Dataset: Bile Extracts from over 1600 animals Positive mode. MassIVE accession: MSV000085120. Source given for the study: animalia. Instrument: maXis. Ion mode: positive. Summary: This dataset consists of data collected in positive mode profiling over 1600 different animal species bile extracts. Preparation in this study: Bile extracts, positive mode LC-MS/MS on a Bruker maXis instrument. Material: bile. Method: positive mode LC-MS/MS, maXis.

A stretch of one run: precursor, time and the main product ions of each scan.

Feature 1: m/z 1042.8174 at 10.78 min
135.000:6 158.967:12 226.951:100 230.957:6 270.985:6 294.937:16 312.040:7 362.850:5 362.916:35 363.012:5 363.806:6 430.913:66 431.921:7 432.898:5 432.930:6 498.899:31 515.893:5 566.855:6 566.888:11 634.888:6 698.526:5 702.840:6 702.869:7 713.515:5 836.641:7 836.682:8 837.598:8 838.673:7

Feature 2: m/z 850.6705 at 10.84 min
158.963:8 200.953:7 219.086:4 226.955:28 243.944:4 306.848:5 310.926:5 321.866:4 354.904:4 362.929:4 374.907:5 379.911:4 578.824:4 621.576:4 646.547:5 712.540:9 780.995:4 848.665:5 850.662:100

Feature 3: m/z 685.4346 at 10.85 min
135.002:6 158.964:5 204.984:6 213.020:8 216.926:7 243.939:5 277.028:5 378.964:5 615.527:5 619.516:6 620.519:5 685.430:100

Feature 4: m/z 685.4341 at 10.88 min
120.991:6 158.957:9 216.906:5 226.955:17 251.028:5 260.216:5 280.998:8 296.002:5 343.223:7 346.936:5 570.849:5 619.530:8 685.435:100

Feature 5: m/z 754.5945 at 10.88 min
135.007:7 158.964:13 184.082:6 200.957:8 206.898:6 216.923:11 226.948:25 265.957:6 294.925:5 353.245:6 362.914:5 419.008:7 619.480:10 686.505:7 686.608:100 687.509:6 687.616:52 688.433:7 688.469:11 688.608:64 689.619:24 708.611:6 710.386:9 711.337:6 711.407:9 713.362:6

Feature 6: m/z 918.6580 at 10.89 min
135.005:6 158.966:21 226.919:7 226.952:38 227.946:8 236.937:5 294.943:11 374.926:7 387.900:5 430.917:8 498.896:8 514.888:5 712.551:5 713.568:5 848.676:6 850.482:9 850.613:32 850.676:100 851.498:6 851.603:13 851.667:37 852.667:21 872.619:5 872.656:5

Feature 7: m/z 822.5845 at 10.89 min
158.962:9 216.920:10 226.915:5 226.949:19 243.941:5 304.153:5 454.864:5 686.418:7 686.602:100 687.483:5 687.603:32 688.523:9 688.624:59 689.607:16

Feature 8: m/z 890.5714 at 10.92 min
106.857:6 135.003:6 158.921:7 158.966:100 200.944:10 226.951:84 227.957:7 243.948:10 272.208:6 382.988:6 686.410:5 686.607:11 688.600:8 822.662:6 824.518:12

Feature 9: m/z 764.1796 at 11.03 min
149.065:7 158.967:12 167.057:22 168.038:10 200.950:8 216.923:12 225.045:12 226.043:8 226.899:9 226.947:33 239.093:16 242.098:7 270.972:7 283.048:8 299.074:7 300.065:23 300.927:7 301.069:23 336.925:7 346.964:10 347.983:7 359.029:18 360.025:15 361.023:17 361.995:8 424.005:7 630.570:7 764.176:100

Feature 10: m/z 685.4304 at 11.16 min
158.961:6 175.036:7 176.065:7 201.075:7 202.971:6 209.020:6 226.947:12 617.018:5 683.651:7 685.430:100

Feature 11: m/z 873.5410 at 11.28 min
158.964:21 167.061:7 200.931:6 226.905:5 226.953:100 227.965:5 294.936:6 362.931:17 372.907:5 396.827:6 430.915:10 468.973:6 484.010:6 554.950:5 873.545:86

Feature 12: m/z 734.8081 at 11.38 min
158.967:55 159.974:8 226.918:18 226.952:100 228.947:7 240.964:5 255.983:7 294.945:6 324.902:6 359.824:5 362.922:19 430.916:13 670.611:16 732.621:7

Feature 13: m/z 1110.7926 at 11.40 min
158.966:11 162.055:5 200.952:5 226.895:5 226.955:100 227.945:5 243.952:6 270.984:5 294.947:12 312.038:5 362.933:57 363.914:6 363.945:7 404.876:6 430.909:51 431.903:7 498.904:23 566.880:27 567.043:5 634.872:24 702.818:5 702.882:6 770.883:7

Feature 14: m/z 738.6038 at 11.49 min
158.963:19 226.927:11 226.956:57 265.963:7 292.965:5 315.005:5 327.919:5 362.930:6 437.194:6 474.953:5 501.181:6 670.465:5 670.618:100 671.478:8 671.546:20 671.617:77 672.544:8 672.610:16 674.604:33 735.542:5

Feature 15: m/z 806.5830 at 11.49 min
158.966:15 172.038:5 226.954:42 227.931:7 227.955:6 362.846:6 362.930:8 437.294:5 442.007:6 670.614:100 671.619:72 672.620:14 674.566:16

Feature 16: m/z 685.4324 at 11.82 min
156.983:6 158.950:6 200.956:6 208.002:5 226.955:22 244.980:6 257.986:6 412.909:5 685.432:100

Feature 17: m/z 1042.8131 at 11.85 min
132.991:5 158.964:7 200.947:5 226.953:72 227.960:8 294.932:13 295.943:8 298.022:5 362.922:43 430.817:5 430.916:100 431.930:5 435.117:5 480.976:5 498.900:18 500.891:4 566.830:6 566.881:14 567.884:4 567.991:4 634.883:14 702.868:10 703.870:4 772.808:4

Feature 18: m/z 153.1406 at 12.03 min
96.085:7 112.120:7 116.059:5 125.109:18 153.141:100

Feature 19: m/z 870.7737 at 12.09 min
158.963:20 176.071:7 200.951:7 216.899:6 223.000:5 226.905:8 226.952:100 244.971:5 270.980:6 280.966:6 294.928:9 308.009:6 312.986:5 336.919:7 362.925:31 430.911:20 464.907:6 498.903:6 550.869:5 732.906:5

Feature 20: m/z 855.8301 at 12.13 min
135.008:11 148.013:5 158.964:19 200.958:10 216.920:11 226.950:100 227.947:10 242.942:6 243.942:37 244.969:6 251.054:6 292.967:5 294.922:10 310.933:7 311.891:4 311.929:13 336.904:9 362.919:25 379.921:7 430.919:7 447.895:17 448.925:5 492.728:6 498.908:6 606.686:5 784.034:6 853.175:9 854.164:8

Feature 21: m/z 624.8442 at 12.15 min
158.964:4 200.955:16 216.927:12 218.924:6 226.952:11 243.938:3 252.871:3 287.944:3 288.955:3 289.932:4 311.008:3 351.972:3 352.895:5 393.936:3 393.970:3 413.998:3 415.923:2 455.983:8 457.984:3 476.004:7 477.995:7 540.010:14 558.019:4 558.250:3 560.213:4 560.265:6 622.033:100 623.036:21

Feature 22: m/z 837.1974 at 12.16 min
158.966:18 184.061:2 200.950:5 216.928:3 218.900:2 226.951:97 227.928:3 227.952:7 239.091:4 240.101:3 294.925:10 300.052:3 303.069:3 341.838:3 355.074:4 357.045:3 362.922:22 363.941:3 415.045:2 417.033:3 430.854:2 430.909:20 431.913:2 498.913:4 499.890:2 772.517:3 778.608:2 837.200:100

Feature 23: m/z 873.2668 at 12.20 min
158.964:30 200.954:23 216.929:9 226.954:100 227.935:6 294.930:18 311.926:7 336.931:13 356.269:5 362.921:29 363.934:6 394.890:7 430.910:20 432.905:5 498.900:12 560.228:6 560.265:24 562.247:8 670.247:5 687.605:6 741.533:5 770.867:9

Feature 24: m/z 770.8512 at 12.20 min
95.090:1 158.930:1 158.969:13 184.075:2 200.954:2 226.895:4 226.952:100 227.953:3 228.955:2 294.877:1 294.938:7 295.933:1 341.307:6 342.304:1 362.926:19 363.915:2 430.860:3 430.914:12 498.903:2 561.272:2 562.276:1 627.484:3 627.527:6 628.535:1 702.871:1

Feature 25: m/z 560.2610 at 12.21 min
158.940:2 158.967:8 216.926:4 218.903:2 221.888:1 221.923:6 226.951:6 226.990:1 227.950:1 289.913:4 558.245:8 560.263:100

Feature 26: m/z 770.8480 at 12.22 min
158.964:12 226.888:2 226.950:100 227.957:5 228.955:2 294.937:7 341.302:2 362.922:19 430.911:12 498.904:3 560.263:1 566.898:1 627.529:1

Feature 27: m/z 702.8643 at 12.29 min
158.931:2 158.966:20 184.072:14 185.071:1 200.933:1 200.956:2 226.853:1 226.952:100 227.958:4 228.961:2 294.925:3 362.865:2 362.927:16 430.920:3

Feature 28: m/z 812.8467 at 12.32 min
146.987:6 184.077:100 200.950:30 226.956:23 264.923:7 278.897:10 279.061:6 299.063:5 300.043:8 336.893:8 336.933:32 362.925:7 392.856:5 404.915:13 472.889:8 558.469:6 682.490:8

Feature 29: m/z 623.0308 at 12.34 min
168.004:9 200.955:9 204.971:5 247.931:6 289.952:9 292.919:8 329.955:7 331.946:21 333.941:7 351.957:11 353.947:11 373.950:7 393.970:22 395.965:6 413.968:13 415.970:17 416.960:5 455.984:16 457.990:6 475.995:18 477.978:34 539.899:6 540.003:100 541.015:16 542.008:6 558.020:33 602.015:5 623.028:94

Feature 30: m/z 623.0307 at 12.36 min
125.998:7 248.982:6 268.929:5 287.947:4 288.933:5 289.936:7 290.929:9 292.931:5 331.955:14 333.947:4 349.962:4 351.950:9 353.957:5 354.943:5 393.966:24 413.983:19 415.965:17 455.992:22 457.980:7 475.992:20 476.989:5 477.917:8 477.991:47 539.925:10 540.008:95 541.003:14 558.014:31 623.034:100

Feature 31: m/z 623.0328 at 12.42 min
206.974:4 269.939:6 287.940:7 289.943:9 290.932:6 291.938:4 329.957:5 331.953:16 351.962:8 352.946:4 353.954:6 391.974:7 393.968:28 395.969:4 413.975:12 415.969:14 455.989:21 457.982:7 475.990:20 477.989:32 478.980:8 539.904:5 540.003:100 541.008:14 558.018:36 559.026:5 602.025:5 623.030:93

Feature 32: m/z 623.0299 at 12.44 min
269.936:4 289.948:5 290.922:4 291.936:4 309.948:3 329.956:4 331.924:4 331.956:8 333.955:4 351.964:5 353.957:4 393.969:20 394.967:4 395.967:5 411.985:6 413.968:12 414.959:5 415.974:13 455.977:15 475.993:22 477.990:45 478.969:4 539.867:3 540.005:100 541.006:12 558.018:32 602.032:6 623.034:82

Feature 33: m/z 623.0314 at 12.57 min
125.993:4 269.942:5 287.948:6 289.946:9 290.930:4 291.939:5 311.946:4 329.960:4 331.953:14 333.952:5 349.959:5 351.959:8 353.952:8 393.971:28 395.969:6 413.977:16 414.959:5 415.972:19 455.989:22 456.987:4 457.975:9 475.995:28 477.988:37 478.996:4 540.005:100 541.010:12 558.021:35 623.031:99

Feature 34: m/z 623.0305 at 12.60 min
125.993:5 204.976:4 287.948:7 289.946:7 290.934:5 291.934:6 311.947:4 329.961:4 331.953:13 333.950:5 351.962:11 353.957:7 391.975:4 393.970:24 395.969:5 413.977:18 415.968:15 455.986:21 457.982:7 475.994:23 477.989:44 478.986:7 540.006:100 541.006:12 542.013:3 558.016:37 559.017:4 623.031:95

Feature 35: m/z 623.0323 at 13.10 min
125.995:4 269.941:5 287.949:5 289.944:9 290.925:5 291.940:7 311.951:4 329.957:4 331.952:14 333.950:4 351.959:10 353.954:7 391.974:4 393.971:25 395.967:6 413.977:19 415.973:17 416.964:4 455.988:23 457.987:7 475.994:26 477.990:42 478.990:6 540.006:100 541.010:13 558.017:39 559.021:4 623.032:96

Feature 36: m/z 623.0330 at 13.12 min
125.996:5 245.937:4 269.937:4 287.949:5 289.944:7 290.927:4 291.938:5 329.959:5 331.952:15 349.963:4 351.960:9 352.939:4 353.954:7 373.963:5 393.969:21 395.966:3 413.978:17 415.971:13 455.989:18 457.982:7 475.994:22 477.990:35 478.983:4 494.005:4 540.006:100 541.009:13 558.016:35 623.032:89

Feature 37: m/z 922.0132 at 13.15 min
301.143:6 301.210:8 922.016:100

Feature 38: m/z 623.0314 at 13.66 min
125.994:4 287.948:5 289.945:5 290.926:6 291.938:4 329.958:4 331.953:13 333.950:4 349.964:4 351.960:8 352.945:4 353.957:5 373.962:5 393.970:23 395.961:5 413.977:16 415.972:17 455.988:18 457.980:7 475.992:24 477.990:41 478.990:6 540.006:100 541.010:13 558.017:36 559.017:4 602.025:4 623.032:93

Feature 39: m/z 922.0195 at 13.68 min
183.002:4 283.072:4 301.142:5 677.963:5 922.007:100
